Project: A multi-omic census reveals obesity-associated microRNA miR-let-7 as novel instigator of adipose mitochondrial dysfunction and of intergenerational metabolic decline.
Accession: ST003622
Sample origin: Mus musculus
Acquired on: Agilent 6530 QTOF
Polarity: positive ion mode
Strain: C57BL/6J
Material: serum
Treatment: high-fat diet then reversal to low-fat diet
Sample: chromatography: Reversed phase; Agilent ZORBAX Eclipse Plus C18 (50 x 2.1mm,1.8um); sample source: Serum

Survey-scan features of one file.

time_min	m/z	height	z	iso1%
2.44	149.987	7.0e2	-	-
2.44	154.968	1.6e3	-	-
2.45	151.036	1.3e3	-	-
2.45	183.987	9.2e2	-	-
2.46	109.076	9.7e2	-	-
2.46	230.099	9.6e2	-	-
2.46	174.957	9.0e2	-	-
2.46	257.969	6.9e2	-	-
2.47	110.010	1.5e3	-	-
2.47	98.078	9.2e2	-	-
2.47	241.156	8.8e2	-	-
2.47	82.024	6.9e2	-	-
2.47	207.985	1.3e3	-	-
2.47	419.314	8.3e2	-	-
2.48	259.127	2.7e3	-	-
2.48	137.051	7.3e2	-	-
2.48	156.048	1.3e3	-	-
2.48	130.045	8.8e2	-	-
2.48	146.073	8.7e2	-	-
2.49	61.039	1.1e3	-	-
2.49	128.069	8.4e2	-	-
2.49	197.996	7.1e2	-	-
2.49	315.999	2.8e3	-	-
2.49	184.982	8.0e2	-	-
2.50	131.070	1.0e3	-	-
2.50	133.102	6.6e2	-	-
2.50	68.993	6.8e2	-	-
2.51	156.043	1.4e3	-	-
2.51	151.034	1.3e3	-	-
2.51	146.077	7.2e2	-	-
2.52	469.100	1.0e3	-	-
2.52	203.138	7.6e2	-	-
2.52	102.128	6.9e2	-	-
2.53	258.095	4.1e3	-	-
2.53	209.039	1.7e3	-	-
2.53	144.065	3.7e3	-	-
2.53	98.984	1.6e3	-	-
2.53	348.180	7.0e2	-	-
2.54	147.067	3.5e3	-	-
2.54	108.963	7.3e2	-	-
2.54	274.067	7.3e2	-	-
2.54	198.001	7.1e2	-	-
2.54	103.039	3.2e3	-	-
2.54	87.045	1.3e3	-	-
2.54	249.029	1.1e3	-	-
2.55	119.070	3.5e3	-	-
2.55	191.050	7.8e2	-	-
2.55	235.046	2.3e3	-	-
2.55	223.992	1.1e3	-	-
2.56	45.034	1.4e3	-	-
2.56	186.075	8.8e2	-	-
2.57	116.976	1.3e3	-	-
2.59	230.102	9.7e2	-	-
2.59	234.946	8.4e2	-	-
2.60	169.048	1.1e3	-	-
2.60	197.995	6.9e2	-	-
2.60	249.144	1.6e3	-	-
2.61	223.989	1.1e3	-	-
2.61	181.984	7.4e2	-	-
2.61	130.008	3.4e3	-	-
2.61	203.051	1.2e3	-	-
2.61	183.989	1.0e3	-	-
2.61	174.954	8.8e2	-	-
2.61	138.967	7.2e2	-	-
2.62	257.967	7.4e2	-	-
2.63	137.049	6.8e2	-	-
2.63	136.050	1.7e3	-	-
2.63	72.938	7.7e2	-	-
2.63	204.123	7.2e2	-	-
2.64	140.068	3.0e3	-	-
2.64	131.930	1.2e3	-	-
2.64	61.037	9.4e2	-	-
2.64	124.087	9.3e2	-	-
2.64	180.990	9.1e2	-	-
2.64	152.023	8.6e2	-	-
2.64	207.983	8.3e2	-	-
2.64	90.008	8.2e2	-	-
2.65	156.044	1.4e3	-	-
2.65	146.074	9.6e2	-	-
2.65	88.981	6.9e2	-	-
2.65	128.070	6.8e2	-	-
2.66	203.052	1.6e3	-	-
2.66	138.964	7.1e2	-	-
2.68	207.986	9.3e2	-	-
2.68	249.134	8.0e2	-	-
2.69	167.013	1.6e3	-	-
2.69	84.081	3.3e3	-	-
2.70	42.034	2.8e3	-	-
2.70	201.007	7.4e2	-	-
2.70	418.121	1.0e3	-	-
2.70	239.021	9.9e2	-	-
2.71	43.055	3.5e3	-	-
2.71	327.192	1.8e3	1	21
2.71	61.065	1.7e3	-	-
2.71	102.091	8.9e2	-	-
2.71	148.074	8.8e2	-	-
2.71	159.068	1.3e3	-	-
2.71	199.086	1.1e3	-	-
2.71	117.055	8.4e2	-	-
2.72	290.162	3.3e3	-	-
2.72	221.093	2.7e3	-	-
2.72	142.059	1.4e3	-	-
2.72	133.059	1.2e3	-	-
2.72	175.085	7.5e2	-	-
2.73	98.984	1.7e3	-	-
2.73	193.098	1.2e3	-	-
2.73	277.026	1.0e3	-	-
2.73	102.089	9.0e2	-	-
2.73	417.117	3.6e3	-	-
2.74	179.109	1.6e3	-	-
2.74	197.996	9.1e2	-	-
2.74	351.179	9.8e2	-	-
2.74	184.986	8.8e2	-	-
2.74	191.081	6.9e2	-	-
2.75	195.994	1.4e3	-	-
2.75	383.204	7.6e2	-	-
2.76	419.315	6.9e2	-	-
2.76	116.069	6.8e2	-	-
2.77	142.056	8.8e2	-	-
2.77	128.068	6.8e2	-	-
2.78	172.955	1.7e3	-	-
2.78	144.060	9.4e2	-	-
2.79	198.001	8.6e2	-	-
2.79	147.076	7.9e2	-	-
2.80	145.048	2.0e3	-	-
2.80	119.087	6.7e2	-	-
2.80	340.161	6.8e2	-	-
2.81	130.967	9.8e2	-	-
2.81	194.120	8.3e2	-	-
2.81	127.042	6.8e2	-	-
2.81	159.001	1.2e3	-	-
2.81	116.975	1.1e3	-	-
2.81	113.963	6.8e2	-	-
2.82	148.095	1.1e3	-	-
2.82	184.986	7.7e2	-	-
2.83	186.077	8.8e2	-	-
2.84	223.987	1.3e3	-	-
2.84	197.997	9.5e2	-	-
2.84	159.967	7.5e2	-	-
2.84	204.121	6.9e2	-	-
2.85	156.970	6.8e2	-	-
2.86	149.987	9.2e2	-	-
2.86	223.991	1.3e3	-	-
2.86	180.991	9.7e2	-	-
2.86	142.053	9.4e2	-	-
2.87	184.987	1.0e3	-	-
2.87	108.961	7.4e2	-	-
2.88	127.038	9.0e2	-	-
2.89	183.098	7.1e2	-	-
2.89	162.108	6.9e2	-	-
2.91	115.040	2.8e3	-	-
2.91	249.125	1.0e3	-	-
2.91	117.054	9.7e2	-	-
2.91	130.044	8.2e2	-	-
2.91	227.995	1.7e3	-	-
2.91	124.087	1.1e3	-	-
2.91	142.963	8.4e2	-	-
2.91	257.967	7.4e2	-	-
2.92	87.044	1.5e3	-	-
2.92	195.996	1.0e3	-	-
2.92	224.128	1.3e3	-	-
2.93	249.121	9.0e2	-	-
2.93	152.026	7.7e2	-	-
2.93	263.078	7.0e2	-	-
2.93	201.074	2.0e3	-	-
2.93	102.127	7.8e2	-	-
2.93	197.996	6.9e2	-	-
2.93	130.081	6.9e2	-	-
2.94	99.044	1.8e3	-	-
2.94	128.072	7.2e2	-	-
2.95	121.140	3.6e3	-	-
2.95	181.989	7.1e2	-	-
2.95	180.988	7.0e2	-	-
2.96	81.521	3.1e3	-	-
2.96	146.073	1.1e3	-	-
2.96	186.074	9.4e2	-	-
2.96	156.967	7.4e2	-	-
2.97	99.046	1.0e3	-	-
2.98	172.957	1.8e3	-	-
2.98	197.995	8.9e2	-	-
2.98	183.988	1.1e3	-	-
2.98	151.037	7.9e2	-	-
2.99	217.155	1.3e3	-	-
3.00	140.965	8.9e2	-	-
3.00	279.134	1.5e3	-	-
3.01	179.990	3.4e3	-	-
3.01	110.010	1.6e3	-	-
3.01	156.046	1.5e3	-	-
3.01	203.052	1.3e3	-	-
3.01	257.969	1.1e3	-	-
3.01	163.058	7.3e2	-	-
3.02	348.167	7.2e2	-	-
3.02	133.053	6.7e2	-	-
3.03	307.065	3.9e3	-	-
3.03	133.049	9.6e2	-	-
3.03	184.051	7.3e2	-	-
3.03	145.048	1.9e3	-	-
3.03	122.964	1.5e3	-	-
3.03	124.087	1.3e3	-	-
3.03	207.986	1.2e3	-	-
